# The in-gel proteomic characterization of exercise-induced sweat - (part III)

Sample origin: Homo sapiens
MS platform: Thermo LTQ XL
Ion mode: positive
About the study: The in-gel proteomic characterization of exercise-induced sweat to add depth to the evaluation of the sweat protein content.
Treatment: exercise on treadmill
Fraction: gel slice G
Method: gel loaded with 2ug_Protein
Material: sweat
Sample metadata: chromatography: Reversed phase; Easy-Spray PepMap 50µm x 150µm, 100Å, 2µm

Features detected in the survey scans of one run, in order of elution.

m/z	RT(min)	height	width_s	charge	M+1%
724.114	23.18	4.4e4	89	-	-
446.019	23.31	1.1e5	245	-	-
1306.128	23.31	1.0e5	146	-	-
1337.084	23.31	9.0e4	160	1	57
861.581	23.31	7.1e4	101	-	-
702.132	23.31	7.0e4	88	-	-
1494.163	23.31	5.7e4	78	1	85
440.080	23.31	5.7e4	160	-	-
440.031	23.43	1.8e5	145	-	-
447.030	23.43	6.3e4	186	-	-
467.970	23.43	5.7e4	217	-	-
494.981	23.56	1.0e5	246	-	-
919.024	23.56	7.1e4	159	-	-
885.026	23.56	6.2e4	95	-	-
842.507	23.77	6.2e6	36	1	45
672.402	23.77	2.5e6	44	1	30
472.286	23.77	1.9e6	36	1	22
421.757	23.77	1.2e6	29	2	44
571.354	23.77	1.2e6	36	1	26
412.752	23.77	2.8e5	23	2	36
385.255	23.77	2.3e5	36	1	20
1262.558	23.77	1.7e5	29	1	49
725.428	23.77	1.7e5	44	1	42
368.228	23.77	9.4e4	37	-	-
1052.834	23.77	9.0e4	23	2	75
841.808	23.77	8.7e4	22	2	108
363.218	23.77	8.3e4	29	-	-
628.376	23.77	7.8e4	29	-	-
860.780	23.77	6.1e4	22	2	63
699.412	23.77	5.2e4	81	-	-
682.386	23.77	5.1e4	22	-	-
713.851	23.85	8.9e4	23	-	-
651.257	23.85	6.8e4	22	2	43
1261.856	23.85	5.9e4	22	-	-
617.302	23.85	5.7e4	59	-	-
441.232	23.85	4.4e4	22	-	-
717.844	23.94	7.4e5	26	2	76
459.004	23.94	2.4e5	275	-	-
1434.683	23.94	1.4e5	26	1	59
485.981	23.94	9.4e4	209	-	-
609.301	23.94	9.3e4	18	-	-
802.481	23.94	7.5e4	18	-	-
461.000	23.94	5.5e4	167	-	-
1207.560	23.94	5.3e4	26	-	-
496.977	23.94	5.2e4	238	-	-
802.428	23.94	4.7e4	18	-	-
469.975	24.03	4.5e4	253	-	-
737.827	24.16	5.4e5	30	2	78
428.765	24.16	3.4e5	29	2	53
864.633	24.16	1.4e5	29	2	80
864.884	24.16	1.2e5	29	-	-
864.382	24.16	6.6e4	29	-	-
864.481	24.28	2.4e5	36	-	-
383.006	24.41	5.5e4	290	-	-
743.439	24.54	2.6e6	95	1	34
733.385	24.54	1.5e5	29	1	43
879.178	24.54	1.0e5	52	1	32
435.773	24.65	8.9e5	29	2	43
359.192	24.65	1.2e5	44	-	-
771.433	24.65	7.7e4	58	1	45
731.837	24.65	6.6e4	29	2	70
901.160	24.65	6.5e4	52	1	39
487.003	24.65	5.3e4	95	-	-
466.997	24.65	4.9e4	124	-	-
471.034	24.65	4.7e4	170	-	-
559.292	24.78	5.4e4	37	-	-
857.382	24.90	1.7e6	22	-	-
857.131	24.90	1.7e6	22	2	62
856.881	24.90	9.7e5	22	1	53
787.608	24.90	3.1e5	22	-	-
787.358	24.90	1.9e5	22	2	130
788.110	24.90	1.4e5	22	-	-
444.024	24.90	5.9e4	134	-	-
860.636	25.02	7.3e5	22	2	69
860.886	25.02	6.8e5	22	-	-
860.384	25.02	3.4e5	29	-	-
625.979	25.02	2.1e5	22	3	84
938.465	25.02	8.8e4	22	2	126
453.030	25.14	5.8e4	111	-	-
652.657	25.14	5.3e4	21	-	-
463.068	25.38	8.1e4	133	1	14
475.011	25.51	5.5e4	133	-	-
573.054	25.63	5.3e5	68	1	20
859.395	25.63	2.4e5	23	2	57
859.144	25.63	1.5e5	31	2	116
495.985	25.63	5.8e4	38	-	-
445.057	25.63	4.9e4	111	-	-
626.972	25.63	4.5e4	53	-	-
595.036	25.76	3.9e5	68	1	21
818.881	25.76	3.0e5	23	2	76
778.368	25.76	2.5e5	23	1	9
778.619	25.76	2.3e5	23	-	-
818.631	25.76	1.9e5	23	2	147
485.050	25.76	1.6e5	111	1	15
861.761	25.76	1.4e5	30	-	-
778.117	25.76	1.3e5	23	-	-
597.016	25.76	1.2e5	82	1	20
778.870	25.76	1.1e5	38	-	-
862.096	25.76	1.0e5	23	-	-
566.113	25.76	6.8e4	68	1	20
